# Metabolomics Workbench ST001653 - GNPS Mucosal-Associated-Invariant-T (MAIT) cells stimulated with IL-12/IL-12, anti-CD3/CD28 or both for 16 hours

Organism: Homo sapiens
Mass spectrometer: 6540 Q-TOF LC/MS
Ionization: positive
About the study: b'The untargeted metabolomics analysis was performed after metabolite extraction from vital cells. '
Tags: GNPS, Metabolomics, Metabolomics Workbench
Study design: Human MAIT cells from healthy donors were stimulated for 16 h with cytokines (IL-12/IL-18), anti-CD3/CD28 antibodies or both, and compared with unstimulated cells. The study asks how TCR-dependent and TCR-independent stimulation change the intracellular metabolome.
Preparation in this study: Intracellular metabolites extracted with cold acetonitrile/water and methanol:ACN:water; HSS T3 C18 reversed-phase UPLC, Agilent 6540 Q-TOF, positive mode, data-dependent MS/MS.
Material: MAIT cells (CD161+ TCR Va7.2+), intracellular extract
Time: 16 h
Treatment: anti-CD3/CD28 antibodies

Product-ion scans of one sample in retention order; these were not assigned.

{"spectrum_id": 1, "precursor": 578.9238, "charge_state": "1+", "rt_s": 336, "mz": [136.0606, 136.1090, 313.0444, 313.2244, 453.0040, 454.1630, 489.6785, 503.8747, 503.9152, 522.6772, 542.6749, 557.0406, 562.7726, 562.8362], "I": [999, 68, 51, 73, 143, 128, 74, 301, 49, 189, 170, 138, 496, 57]}

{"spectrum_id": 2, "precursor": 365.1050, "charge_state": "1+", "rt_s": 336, "mz": [80.9476, 80.9950, 123.1349, 137.0670, 153.0519, 156.0253, 291.9571, 318.9208, 325.1616], "I": [923, 91, 143, 999, 806, 187, 178, 457, 49]}

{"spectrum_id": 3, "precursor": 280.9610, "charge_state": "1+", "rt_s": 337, "mz": [89.0580, 116.9599, 120.0820, 136.0604, 151.0716, 151.1233, 170.9127, 186.1909, 195.9248, 212.9418, 216.8945, 218.8973], "I": [187, 270, 396, 625, 920, 67, 999, 49, 561, 709, 167, 716]}

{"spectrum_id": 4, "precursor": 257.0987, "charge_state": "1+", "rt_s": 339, "mz": [81.0587, 136.0566, 136.1065, 146.0945, 171.0075, 171.0310, 171.0479, 176.9591, 183.0300, 183.0851, 204.9047], "I": [96, 450, 35, 721, 326, 71, 32, 255, 845, 64, 999]}

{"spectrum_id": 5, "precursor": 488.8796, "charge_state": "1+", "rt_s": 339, "mz": [80.9462, 82.9433, 136.0610, 182.2152, 235.0702, 323.0183, 342.9541, 377.8715, 384.7919, 404.2767, 404.3465, 435.8692, 444.8704, 444.8922], "I": [338, 638, 999, 73, 868, 288, 211, 146, 179, 949, 80, 250, 446, 231]}

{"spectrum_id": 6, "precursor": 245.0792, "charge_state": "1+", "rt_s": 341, "mz": [129.1010, 129.1555, 131.9270, 140.0688, 140.1214, 143.9187, 144.9566, 144.9867, 164.9285, 172.8629, 186.9040, 201.0705, 201.1097, 236.2024], "I": [809, 108, 667, 396, 196, 122, 516, 75, 690, 999, 400, 690, 105, 104]}

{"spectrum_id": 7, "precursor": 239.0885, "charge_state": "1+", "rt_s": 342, "mz": [65.0383, 65.0805, 132.9030, 132.9528, 152.9011, 164.8966, 164.9317, 169.9652, 170.0007, 205.1655, 223.0920, 225.2170, 233.8409], "I": [999, 40, 607, 47, 441, 617, 46, 805, 84, 134, 994, 349, 196]}

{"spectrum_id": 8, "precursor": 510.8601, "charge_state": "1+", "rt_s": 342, "mz": [120.1125, 136.8893, 256.9695, 276.0838, 317.8981, 394.3549, 407.9443, 408.1347, 422.1540, 431.3324, 437.8682, 441.7382, 469.4517, 475.8505], "I": [220, 171, 370, 239, 999, 241, 286, 539, 147, 169, 520, 573, 269, 405]}

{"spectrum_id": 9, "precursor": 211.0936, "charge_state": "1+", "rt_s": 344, "mz": [73.0895, 96.9608, 97.0030, 97.0168, 101.9403, 109.0505, 119.0328, 138.9592, 138.9915, 139.0119, 139.0708, 152.9796, 181.8730, 189.1363], "I": [103, 771, 36, 28, 308, 519, 618, 999, 109, 58, 350, 683, 404, 195]}

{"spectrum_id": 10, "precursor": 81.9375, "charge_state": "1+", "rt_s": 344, "mz": [68.0230, 72.9977, 81.9357], "I": [175, 205, 999]}

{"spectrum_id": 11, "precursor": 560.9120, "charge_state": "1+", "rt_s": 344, "mz": [136.0591, 317.8412, 319.0827, 329.8347, 367.2062, 407.8389, 441.6914, 456.3035, 457.7582, 457.8182, 468.3544, 484.7046, 499.0592, 520.5535], "I": [486, 492, 105, 364, 381, 246, 295, 471, 999, 117, 720, 565, 144, 558]}

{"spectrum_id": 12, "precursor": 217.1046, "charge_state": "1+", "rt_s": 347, "mz": [74.9301, 80.9460, 82.9808, 84.9604, 106.9734, 112.9901, 113.0344, 115.0042, 123.1191, 136.9288, 198.9264, 199.9271, 200.9182, 217.1068], "I": [97, 163, 506, 138, 91, 999, 57, 51, 93, 961, 160, 250, 734, 338]}

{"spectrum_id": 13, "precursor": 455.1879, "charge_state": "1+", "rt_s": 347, "mz": [91.1030, 112.9353, 136.0620, 136.1146, 228.8249, 228.9102, 301.7860, 360.9690, 373.1630, 393.7966, 398.9231, 400.8453, 400.9058, 455.1852], "I": [87, 83, 536, 26, 999, 24, 293, 132, 88, 322, 113, 626, 56, 655]}

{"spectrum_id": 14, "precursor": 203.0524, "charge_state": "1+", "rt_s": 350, "mz": [62.9792, 78.9957, 106.9721, 137.0172, 137.1564, 141.0622, 144.9374, 148.8541, 156.1600, 156.9350, 157.0604, 161.9696, 171.9514, 177.0652], "I": [999, 784, 389, 112, 94, 240, 743, 573, 269, 122, 304, 250, 174, 91]}

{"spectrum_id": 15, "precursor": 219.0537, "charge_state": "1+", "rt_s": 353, "mz": [73.0640, 82.9819, 96.9969, 97.0268, 99.9785, 112.9922, 113.0352, 115.0044, 131.0262, 136.0605, 136.9323, 171.0300, 177.9327, 178.9055], "I": [413, 153, 553, 70, 160, 999, 58, 587, 424, 310, 544, 201, 244, 191]}

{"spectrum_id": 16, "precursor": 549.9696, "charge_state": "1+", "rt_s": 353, "mz": [61.9917, 87.0728, 97.0271, 136.0619, 136.1430, 137.0650, 163.1925, 301.9177, 394.0096, 398.8947, 422.8627, 473.7384, 489.6963, 496.6636], "I": [47, 59, 63, 999, 64, 128, 90, 127, 230, 123, 94, 223, 160, 169]}

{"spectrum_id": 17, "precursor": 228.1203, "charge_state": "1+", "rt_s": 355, "mz": [84.9594, 84.9856, 85.0005, 98.9765, 98.9948, 109.9658, 134.9725, 144.9152, 144.9477, 152.9043, 156.8854, 158.9603, 184.9118, 212.1584], "I": [999, 57, 36, 121, 83, 270, 46, 428, 34, 217, 239, 502, 601, 197]}

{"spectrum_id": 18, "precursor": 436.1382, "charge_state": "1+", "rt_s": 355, "mz": [76.0230, 129.0492, 144.9943, 289.0851, 307.0963, 340.8623, 344.8207, 348.8555, 360.8193, 360.8606, 369.2180, 402.7283, 408.0328, 417.9679], "I": [463, 259, 239, 187, 571, 340, 359, 459, 371, 296, 999, 566, 633, 187]}

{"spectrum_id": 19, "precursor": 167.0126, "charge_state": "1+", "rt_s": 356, "mz": [60.9870, 67.0528, 83.0488, 84.9592, 84.9988, 85.0471, 85.0837, 85.1111, 85.9620, 87.0766, 118.9170, 121.0835, 122.0590, 153.0675], "I": [178, 83, 202, 999, 26, 26, 44, 39, 218, 215, 37, 75, 136, 73]}

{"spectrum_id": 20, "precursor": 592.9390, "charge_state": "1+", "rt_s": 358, "mz": [69.0668, 133.9775, 134.9930, 136.0602, 409.6539, 432.7365, 433.7491, 433.9374, 480.8763, 514.9398, 554.0558, 559.8368, 560.9202, 561.5823], "I": [294, 42, 50, 999, 86, 61, 77, 48, 164, 39, 76, 73, 142, 45]}

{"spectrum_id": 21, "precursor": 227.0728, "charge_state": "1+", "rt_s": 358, "mz": [84.9578, 97.8651, 111.0405, 112.9353, 113.9612, 113.9839, 114.0063, 132.9026, 148.9669, 152.9027, 152.9263], "I": [356, 31, 325, 142, 999, 194, 37, 146, 74, 444, 43]}

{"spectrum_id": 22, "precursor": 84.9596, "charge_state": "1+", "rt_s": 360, "mz": [67.9328, 84.9578], "I": [578, 999]}

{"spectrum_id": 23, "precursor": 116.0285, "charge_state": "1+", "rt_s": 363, "mz": [61.6026, 61.6113, 67.7622, 90.9010, 95.3407], "I": [560, 88, 263, 999, 374]}

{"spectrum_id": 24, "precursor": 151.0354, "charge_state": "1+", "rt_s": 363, "mz": [60.9870, 66.0168, 66.0519, 67.9352, 68.0158, 68.0517, 68.9817, 69.0149, 70.9781, 80.9935, 90.9467, 91.0163, 110.0078, 135.0310], "I": [358, 999, 47, 220, 316, 22, 595, 22, 195, 51, 73, 65, 144, 219]}

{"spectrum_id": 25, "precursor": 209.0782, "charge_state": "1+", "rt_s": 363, "mz": [66.9618, 69.0342, 71.9324, 84.9588, 85.0613, 121.0663, 121.9540, 141.9575, 142.0015, 149.9081, 150.8944, 158.9055, 166.8988, 166.9225], "I": [436, 497, 57, 574, 173, 285, 372, 999, 75, 598, 990, 187, 433, 102]}

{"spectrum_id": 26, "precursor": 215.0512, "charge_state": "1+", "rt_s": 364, "mz": [67.9234, 86.9268, 86.9486, 86.9926, 97.0280, 97.0707, 112.9909, 141.0583, 149.9759, 164.0565, 171.0285, 173.0784, 198.9293, 199.0955], "I": [305, 46, 682, 49, 666, 32, 95, 95, 531, 41, 512, 608, 999, 489]}

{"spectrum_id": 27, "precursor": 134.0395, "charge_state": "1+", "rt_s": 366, "mz": [60.9866, 61.0221, 74.9304, 86.0158, 92.9003, 92.9410, 116.9303, 118.9192], "I": [430, 25, 174, 89, 999, 48, 172, 149]}

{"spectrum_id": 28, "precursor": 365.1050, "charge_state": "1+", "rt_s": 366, "mz": [84.9586, 131.9498, 136.0613, 182.9147, 193.9249, 206.0640, 216.9008, 217.0278, 226.8868, 280.7512, 280.7861, 280.9771, 301.8437, 328.9755], "I": [999, 102, 615, 384, 494, 405, 95, 93, 394, 147, 208, 119, 508, 296]}

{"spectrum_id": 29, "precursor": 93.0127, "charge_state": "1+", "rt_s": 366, "mz": [61.9253, 80.7132], "I": [906, 999]}

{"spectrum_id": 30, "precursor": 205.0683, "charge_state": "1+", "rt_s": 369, "mz": [67.9354, 90.9009, 133.1317, 133.1641, 138.9638, 162.9093, 166.9547, 167.0121, 185.8601], "I": [821, 241, 139, 93, 516, 317, 999, 46, 313]}

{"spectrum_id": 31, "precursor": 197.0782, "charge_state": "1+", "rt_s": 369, "mz": [113.9596, 117.9356, 117.9787, 120.9522, 121.0013, 138.9627, 146.9035, 154.0327, 181.1327, 183.8447, 188.7829], "I": [595, 999, 56, 915, 64, 938, 663, 263, 245, 322, 143]}

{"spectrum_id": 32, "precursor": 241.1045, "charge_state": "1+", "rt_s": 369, "mz": [74.9298, 84.0427, 84.9603, 85.0148, 87.0434, 94.0733, 137.9845, 194.9174], "I": [379, 344, 999, 30, 612, 390, 466, 114]}

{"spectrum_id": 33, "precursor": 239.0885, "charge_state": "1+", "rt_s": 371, "mz": [173.9533, 194.0574, 194.0724, 198.2432, 204.9035, 214.0043, 222.9115, 222.9411, 231.9001], "I": [899, 278, 125, 107, 999, 281, 613, 98, 73]}

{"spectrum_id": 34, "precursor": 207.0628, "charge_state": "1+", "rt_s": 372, "mz": [68.0273, 83.0585, 83.0841, 84.0422, 84.0891, 116.9217, 120.9517, 120.9770, 147.9076, 149.9037, 167.9160, 190.9334, 190.9556], "I": [100, 541, 59, 999, 679, 374, 643, 50, 266, 281, 46, 298, 100]}

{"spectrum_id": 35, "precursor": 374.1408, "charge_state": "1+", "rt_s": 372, "mz": [97.0275, 130.8871, 138.0500, 161.1734, 194.9651, 242.8406, 242.9062, 254.8905, 260.2361, 305.8095, 305.9386, 306.0969], "I": [429, 321, 334, 45, 40, 836, 67, 379, 73, 999, 31, 109]}

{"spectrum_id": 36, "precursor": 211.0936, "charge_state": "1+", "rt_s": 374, "mz": [85.9445, 96.9595, 97.9098, 105.0316, 120.9510, 136.9889, 138.9638, 139.0295, 140.9546, 152.9781, 194.9099], "I": [66, 100, 52, 220, 119, 81, 999, 32, 59, 231, 159]}

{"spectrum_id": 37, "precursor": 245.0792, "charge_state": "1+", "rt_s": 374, "mz": [83.8878, 84.9607, 86.0952, 102.9516, 121.9923, 128.8690, 130.8882, 141.8895, 141.9435, 144.9176, 196.9503, 209.8522, 209.9117, 211.8787], "I": [290, 338, 636, 411, 320, 462, 782, 999, 69, 193, 410, 447, 54, 221]}

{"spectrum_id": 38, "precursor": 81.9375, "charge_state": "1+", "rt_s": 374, "mz": [80.5395, 81.9361], "I": [85, 999]}

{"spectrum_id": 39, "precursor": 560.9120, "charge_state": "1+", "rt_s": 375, "mz": [97.0300, 113.0035, 152.0561, 163.8920, 232.0787, 349.8388, 446.8820, 481.9488, 487.5956, 500.6955, 508.4072, 515.7245, 524.8959, 560.9081], "I": [916, 197, 999, 149, 244, 763, 165, 541, 243, 114, 172, 485, 154, 201]}

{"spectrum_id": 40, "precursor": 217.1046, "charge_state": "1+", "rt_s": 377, "mz": [69.0687, 69.0975, 112.9890, 132.9715, 136.9298, 137.1557, 146.0658, 173.0754, 198.1159, 198.2450, 198.8866, 198.9281, 198.9866], "I": [261, 26, 999, 103, 371, 38, 71, 234, 24, 21, 179, 448, 26]}

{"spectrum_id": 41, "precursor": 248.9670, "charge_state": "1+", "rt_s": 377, "mz": [84.9581, 84.9945, 85.0094, 174.8617, 183.2312, 199.1162, 200.1630, 212.9437, 212.9723, 220.0406], "I": [999, 59, 60, 363, 123, 162, 125, 528, 154, 67]}

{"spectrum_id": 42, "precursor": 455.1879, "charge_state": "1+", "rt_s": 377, "mz": [371.7478, 372.6906, 380.2735, 396.7365, 397.7773, 399.3205, 399.4093, 403.7674, 403.8528, 445.9448, 455.1855], "I": [128, 232, 147, 109, 183, 999, 76, 737, 34, 349, 237]}

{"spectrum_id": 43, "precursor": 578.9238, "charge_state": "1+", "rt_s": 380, "mz": [136.0627, 136.1138, 136.1270, 165.8713, 243.9918, 431.9615, 432.0965, 433.2153, 447.8830, 482.9538, 521.6968, 522.1172, 524.7123, 560.9122], "I": [999, 52, 31, 44, 37, 78, 86, 515, 177, 438, 131, 43, 161, 304]}

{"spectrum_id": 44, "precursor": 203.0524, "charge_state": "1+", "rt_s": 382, "mz": [62.0570, 70.0636, 83.0473, 102.0478, 118.0734, 118.1197, 130.8884, 130.9174, 140.9233, 160.9352, 164.9820, 170.9879, 177.0654, 185.0912], "I": [105, 999, 289, 75, 798, 31, 479, 73, 311, 333, 395, 258, 183, 114]}

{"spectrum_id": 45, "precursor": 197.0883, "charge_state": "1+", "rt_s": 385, "mz": [65.0377, 65.0814, 72.9375, 72.9556, 84.9589, 84.9765, 117.9679, 148.0876, 148.1056, 153.0626], "I": [999, 29, 386, 57, 489, 91, 363, 140, 39, 108]}

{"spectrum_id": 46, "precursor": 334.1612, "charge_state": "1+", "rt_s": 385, "mz": [86.0949, 111.0455, 116.0302, 129.1726, 136.0579, 206.0647, 225.1210, 225.1388, 244.1346, 277.7891, 277.8395, 277.8793, 277.9077, 282.8772], "I": [782, 476, 200, 121, 999, 452, 286, 151, 267, 488, 838, 320, 75, 234]}

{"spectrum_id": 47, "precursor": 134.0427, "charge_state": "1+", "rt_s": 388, "mz": [60.9866, 75.0018, 75.0455, 86.0380, 88.9734, 89.0315, 92.9012, 93.1276, 95.0418, 116.9911, 121.0872, 121.1354], "I": [569, 999, 40, 22, 22, 41, 119, 94, 416, 465, 877, 47]}

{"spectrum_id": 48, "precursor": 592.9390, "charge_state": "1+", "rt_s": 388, "mz": [90.9739, 97.0284, 97.0515, 152.0549, 436.4559, 460.8796, 499.7049, 515.2639, 523.7228, 542.9041, 544.1926, 559.5573, 560.9091, 577.1074], "I": [585, 999, 180, 453, 256, 499, 766, 356, 391, 315, 739, 168, 359, 372]}

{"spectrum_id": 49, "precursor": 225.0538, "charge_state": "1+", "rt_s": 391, "mz": [61.9178, 90.9758, 120.9936, 121.0481, 123.0116, 135.8701, 140.8439, 167.0040, 168.8700, 168.9268, 182.1682, 184.9195, 184.9815, 193.0751], "I": [95, 325, 79, 256, 561, 481, 257, 463, 907, 58, 53, 999, 65, 267]}

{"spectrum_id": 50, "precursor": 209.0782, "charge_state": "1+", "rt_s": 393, "mz": [81.0900, 82.9616, 100.9536, 101.0112, 122.9676, 123.0073, 131.9746, 135.9021, 135.9442, 138.9622, 142.1301, 145.0151, 196.8749, 197.0887], "I": [32, 719, 822, 34, 999, 45, 485, 588, 36, 295, 103, 305, 332, 245]}

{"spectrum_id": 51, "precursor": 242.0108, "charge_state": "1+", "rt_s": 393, "mz": [78.0796, 110.9879, 128.1415, 138.9830, 139.0199, 167.0717, 167.1056, 172.8568, 213.0900, 216.0404, 224.0002, 224.0488, 227.1394], "I": [167, 176, 478, 999, 69, 464, 43, 204, 85, 49, 350, 44, 331]}

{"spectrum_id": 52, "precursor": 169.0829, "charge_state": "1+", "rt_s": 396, "mz": [68.9420, 71.9284, 88.9050, 88.9518, 89.9035, 122.9665, 123.0033, 123.9660, 125.0430, 128.9474, 130.9306, 139.0369, 141.9629, 153.0684], "I": [573, 677, 153, 255, 396, 999, 80, 289, 598, 414, 246, 79, 338, 588]}

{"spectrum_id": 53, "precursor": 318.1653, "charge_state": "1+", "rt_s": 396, "mz": [86.0973, 86.1222, 101.0088, 173.0793, 173.1352, 189.1218, 236.8269, 236.8588, 255.8259, 264.8699, 264.9038, 278.7746, 281.3489, 303.3394], "I": [999, 98, 76, 514, 25, 158, 249, 50, 93, 344, 42, 122, 50, 307]}

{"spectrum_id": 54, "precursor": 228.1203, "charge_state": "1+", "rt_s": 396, "mz": [84.9571, 104.9942, 112.8991, 112.9353, 114.9586, 115.0050, 170.9105, 181.9711, 182.9403, 184.0931, 188.8741, 208.8609, 212.9447, 213.0078], "I": [228, 188, 999, 98, 761, 61, 430, 498, 70, 230, 324, 198, 668, 42]}

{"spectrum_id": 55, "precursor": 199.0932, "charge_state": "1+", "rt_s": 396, "mz": [62.0586, 70.0276, 72.9364, 76.0186, 85.0639, 96.9596, 111.9111, 113.9637, 114.0249, 114.1143, 123.1173, 137.8700, 146.1202], "I": [957, 231, 338, 64, 999, 295, 246, 475, 34, 72, 448, 117, 332]}

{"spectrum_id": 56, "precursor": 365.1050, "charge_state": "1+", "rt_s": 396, "mz": [130.9859, 161.8948, 185.0416, 203.0504, 250.8958, 252.8759, 272.8744, 287.9867, 293.8242, 296.8051, 310.8036, 333.3618, 348.7924, 365.1066], "I": [768, 492, 170, 918, 124, 999, 500, 295, 193, 768, 885, 270, 374, 322]}

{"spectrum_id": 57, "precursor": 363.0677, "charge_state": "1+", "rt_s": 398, "mz": [86.0975, 152.0573, 153.0593, 185.0425, 186.0578, 203.0513, 240.0652, 243.1185, 324.8979, 324.9470, 324.9870, 326.8442, 329.2162, 363.0639], "I": [999, 277, 397, 386, 94, 372, 37, 268, 662, 36, 43, 221, 72, 185]}

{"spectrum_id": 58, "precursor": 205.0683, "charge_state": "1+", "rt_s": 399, "mz": [113.0981, 123.0114, 124.1112, 124.1429, 124.1597, 138.9120, 148.9467, 148.9713, 148.9906], "I": [44, 278, 999, 50, 83, 48, 499, 63, 40]}

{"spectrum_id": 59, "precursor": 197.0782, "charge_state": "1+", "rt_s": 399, "mz": [68.0282, 72.9364, 72.9785, 114.9397, 119.0487, 119.1004, 120.9488, 120.9773, 138.9619, 150.0474, 155.0789, 155.1334, 166.8627], "I": [69, 835, 28, 376, 999, 55, 563, 35, 387, 93, 862, 41, 89]}

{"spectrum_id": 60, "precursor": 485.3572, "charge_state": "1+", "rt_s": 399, "mz": [184.1674, 184.2291, 229.7792, 235.1746, 293.7537, 326.0400, 379.3232, 398.8119, 412.7998, 422.9823, 428.1376, 433.7491, 485.3551], "I": [999, 34, 303, 353, 665, 188, 654, 285, 305, 88, 197, 152, 249]}

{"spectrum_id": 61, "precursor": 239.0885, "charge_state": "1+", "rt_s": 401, "mz": [83.0484, 83.0798, 84.0429, 92.0500, 100.9430, 130.0246, 162.9766, 182.9726, 194.8680, 199.8517, 210.0733, 222.0540, 234.2438, 234.8639], "I": [999, 72, 485, 202, 413, 284, 368, 267, 182, 628, 299, 243, 197, 195]}

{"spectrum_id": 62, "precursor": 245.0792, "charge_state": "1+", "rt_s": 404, "mz": [68.9833, 70.0287, 84.9584, 85.8899, 104.9912, 110.0083, 126.8737, 126.8856, 137.9822, 142.0158, 152.0636, 187.0009, 212.0711, 227.8501], "I": [811, 999, 98, 179, 163, 749, 388, 175, 213, 254, 230, 369, 316, 234]}

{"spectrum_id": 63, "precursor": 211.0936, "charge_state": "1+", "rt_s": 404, "mz": [72.9338, 84.9573, 84.9828, 84.9959, 96.9590, 96.9772, 96.9928, 112.0505, 122.9660, 142.9314, 151.9841, 152.9817, 164.9104, 194.0363], "I": [475, 994, 93, 59, 564, 107, 58, 387, 352, 176, 156, 999, 554, 586]}

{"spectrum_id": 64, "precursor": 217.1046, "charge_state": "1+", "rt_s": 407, "mz": [70.0640, 94.1036, 110.9778, 111.0320, 136.0632, 136.1045, 136.9228, 198.9290, 199.2001, 199.9321, 199.9909, 209.9268], "I": [934, 370, 999, 57, 572, 32, 845, 310, 176, 681, 68, 58]}

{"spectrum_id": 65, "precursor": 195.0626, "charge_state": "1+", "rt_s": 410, "mz": [67.9364, 72.9365, 79.0518, 84.9574, 92.9650, 93.0545, 95.9407, 96.9359, 105.9568, 121.0286, 124.9643, 136.9286, 138.9624, 151.8752], "I": [999, 615, 505, 576, 431, 205, 478, 790, 596, 554, 197, 754, 779, 384]}

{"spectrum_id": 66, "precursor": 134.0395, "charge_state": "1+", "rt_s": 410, "mz": [60.9866, 61.0031, 62.9823, 64.9235, 72.9848, 78.9830, 86.0950, 86.1202, 92.8998, 93.0100, 118.9177, 119.0326, 119.0648, 119.9778], "I": [202, 31, 280, 152, 190, 253, 189, 20, 999, 82, 138, 337, 39, 20]}

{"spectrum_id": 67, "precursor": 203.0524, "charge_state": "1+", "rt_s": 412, "mz": [104.9573, 132.8999, 144.9648, 146.9330, 146.9572, 147.0116, 158.9160, 158.9678, 162.8334, 189.1843, 203.0496], "I": [637, 255, 363, 967, 999, 43, 467, 39, 101, 29, 578]}

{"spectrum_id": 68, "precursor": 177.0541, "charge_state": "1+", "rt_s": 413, "mz": [95.9714, 96.9359, 96.9928, 103.0520, 120.9528, 121.0287, 121.0487, 121.0875, 136.9289, 136.9590, 138.9624, 139.0281, 170.8561], "I": [147, 306, 20, 272, 989, 218, 493, 120, 327, 33, 999, 22, 45]}

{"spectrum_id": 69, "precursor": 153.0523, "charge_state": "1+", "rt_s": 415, "mz": [67.9808, 68.0140, 68.9315, 68.9407, 69.9510, 80.0488, 104.9585, 108.0791, 110.0695, 110.0918, 137.0427, 137.0861, 149.9070], "I": [999, 57, 146, 59, 615, 401, 434, 627, 501, 70, 835, 46, 166]}

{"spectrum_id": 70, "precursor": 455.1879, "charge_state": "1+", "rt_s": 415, "mz": [119.0764, 272.8297, 272.8851, 346.7337, 381.8921, 399.2375, 400.9062, 402.7645, 406.3504, 409.7765, 411.7826, 411.8711, 419.7003, 455.1855], "I": [61, 818, 67, 421, 450, 426, 83, 760, 98, 215, 763, 53, 456, 999]}

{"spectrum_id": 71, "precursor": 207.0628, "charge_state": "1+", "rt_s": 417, "mz": [80.9495, 80.9837, 84.9603, 85.0120, 100.0739, 100.1040, 126.9477, 147.9004, 149.9053, 149.9289, 162.1253, 167.9137, 191.2137, 191.8557], "I": [999, 46, 855, 46, 648, 53, 314, 836, 604, 124, 551, 648, 185, 469]}

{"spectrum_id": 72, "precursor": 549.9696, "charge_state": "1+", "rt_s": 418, "mz": [80.9458, 97.0579, 136.0613, 136.1165, 137.0622, 283.0291, 466.7043, 516.8522, 522.2682, 531.9542, 533.1267, 533.5109, 535.2512], "I": [183, 40, 999, 27, 293, 20, 45, 89, 54, 53, 42, 62, 72]}

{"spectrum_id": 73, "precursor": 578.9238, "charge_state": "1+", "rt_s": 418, "mz": [88.0700, 136.0601, 285.9919, 319.2612, 396.3007, 410.2553, 430.9647, 446.8305, 458.6672, 487.4625, 502.6791, 562.1105, 563.2987, 572.2856], "I": [125, 999, 471, 102, 95, 199, 164, 80, 191, 63, 373, 164, 151, 517]}

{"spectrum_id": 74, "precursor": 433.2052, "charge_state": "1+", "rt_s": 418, "mz": [156.8955, 164.0559, 206.8550, 217.1018, 250.8753, 272.9178, 272.9644, 370.6526], "I": [201, 504, 620, 631, 637, 999, 118, 307]}

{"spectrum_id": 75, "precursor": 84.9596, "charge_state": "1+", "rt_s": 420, "mz": [81.9349], "I": [999]}

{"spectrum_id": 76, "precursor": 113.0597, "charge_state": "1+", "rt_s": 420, "mz": [68.9330, 68.9793, 70.0658, 70.1005, 74.9302, 75.0020, 87.0423, 87.0847, 99.0941], "I": [644, 31, 814, 54, 72, 999, 655, 28, 29]}

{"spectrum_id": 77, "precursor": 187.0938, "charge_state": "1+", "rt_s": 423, "mz": [62.9334, 74.0219, 86.9082, 98.9593, 100.9540, 100.9801, 101.9646, 103.1099, 103.9536, 110.0564, 112.9006, 129.9079, 129.9447, 167.0605], "I": [944, 742, 83, 342, 476, 65, 999, 128, 298, 560, 427, 480, 51, 119]}

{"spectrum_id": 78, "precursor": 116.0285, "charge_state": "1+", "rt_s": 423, "mz": [63.0240, 66.9997, 70.0648, 70.1047, 72.9368, 77.0057, 88.9796], "I": [489, 411, 769, 63, 999, 649, 562]}

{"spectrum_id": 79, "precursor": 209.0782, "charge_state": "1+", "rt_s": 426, "mz": [122.9727, 123.0112, 123.0631, 126.9824, 141.0198, 141.0540, 152.9796, 158.9072, 169.0152, 177.1108, 192.1964], "I": [41, 999, 96, 395, 724, 71, 259, 375, 332, 516, 166]}

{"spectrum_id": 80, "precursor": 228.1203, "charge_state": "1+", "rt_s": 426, "mz": [126.0515, 126.0978, 134.1088, 156.8874, 156.9304, 187.1093, 187.1701, 198.9272, 209.0968, 212.9441], "I": [757, 54, 140, 561, 40, 538, 47, 493, 40, 999]}

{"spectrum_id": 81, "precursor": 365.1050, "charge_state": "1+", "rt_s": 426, "mz": [82.9434, 85.0083, 152.0574, 176.9145, 196.8566, 196.8967, 196.9131, 212.9383, 223.2063, 285.1441, 301.8078, 314.2458, 329.7994, 365.1027], "I": [165, 219, 736, 119, 999, 139, 94, 920, 356, 123, 862, 95, 711, 82]}

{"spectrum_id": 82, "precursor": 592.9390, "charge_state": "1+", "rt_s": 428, "mz": [97.0292, 224.7889, 389.6599, 429.8740, 446.8846, 493.1891, 503.7432, 520.8258, 538.5654, 538.6849, 542.8936, 548.3036, 555.8530, 558.3438], "I": [238, 328, 688, 498, 323, 238, 200, 289, 409, 239, 999, 717, 201, 439]}

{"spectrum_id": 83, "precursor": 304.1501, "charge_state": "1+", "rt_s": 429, "mz": [70.0274, 86.0950, 133.9252, 134.0725, 136.0596, 136.1024, 136.1268, 143.1148, 150.0166, 155.0007, 233.8759, 300.7894], "I": [488, 999, 46, 97, 991, 48, 72, 562, 158, 125, 214, 147]}

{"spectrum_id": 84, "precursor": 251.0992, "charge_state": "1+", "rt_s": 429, "mz": [82.8824, 88.9519, 88.9851, 206.8227, 206.9710, 224.1765, 235.0783], "I": [61, 999, 86, 169, 176, 450, 122]}

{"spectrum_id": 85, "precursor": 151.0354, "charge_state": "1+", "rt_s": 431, "mz": [60.9855, 62.9369, 62.9453, 66.0182, 67.0182, 68.9391, 68.9828, 79.0533, 90.8739, 104.9593, 110.0046, 119.0072, 128.0477, 135.0330], "I": [257, 109, 44, 191, 543, 77, 999, 46, 99, 62, 175, 253, 289, 40]}

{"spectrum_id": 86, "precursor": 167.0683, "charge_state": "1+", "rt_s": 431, "mz": [81.0696, 84.9597, 93.9621, 94.9604, 96.9491, 109.0731, 110.0044, 118.9956, 120.9543, 132.9017], "I": [94, 999, 38, 131, 90, 68, 27, 65, 87, 33]}

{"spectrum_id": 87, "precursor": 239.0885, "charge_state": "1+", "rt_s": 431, "mz": [152.1128, 153.9088, 154.0174, 163.8697, 172.8617, 172.8876, 177.0650, 194.1996, 203.9016, 204.0506], "I": [225, 856, 583, 438, 716, 76, 999, 420, 203, 207]}

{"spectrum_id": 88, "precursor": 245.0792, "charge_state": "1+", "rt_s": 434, "mz": [74.9291, 84.9605, 85.0277, 85.1218, 113.0613, 118.1554, 133.8769, 138.9855, 144.9147, 145.0177, 150.0005, 163.9016, 205.9296, 239.9493], "I": [999, 331, 133, 191, 469, 156, 109, 991, 444, 306, 104, 368, 350, 203]}

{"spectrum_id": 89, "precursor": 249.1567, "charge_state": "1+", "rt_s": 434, "mz": [83.0204, 83.0581, 83.0789, 84.9586, 129.0766, 129.1279, 186.0504, 186.1150, 198.9295, 206.0694, 206.1083, 232.8681, 235.8060, 249.1546], "I": [548, 24, 19, 296, 206, 59, 47, 21, 103, 222, 21, 350, 28, 999]}

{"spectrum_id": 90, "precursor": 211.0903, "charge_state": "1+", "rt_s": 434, "mz": [77.0500, 80.0504, 80.0765, 80.0921, 121.9896, 122.9696, 129.9977, 130.0427, 130.9400, 144.9578, 145.0134, 151.9250, 154.1461, 181.9531], "I": [102, 629, 40, 26, 509, 468, 928, 72, 92, 999, 55, 369, 201, 124]}

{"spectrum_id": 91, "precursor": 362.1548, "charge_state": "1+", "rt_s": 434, "mz": [88.0382, 141.1154, 144.0368, 176.8823, 192.0113, 203.0524, 211.1430, 221.0209, 222.8611, 233.7883, 266.9200, 273.8258, 277.8788, 288.8346], "I": [642, 173, 138, 129, 988, 776, 146, 291, 999, 517, 530, 182, 175, 154]}
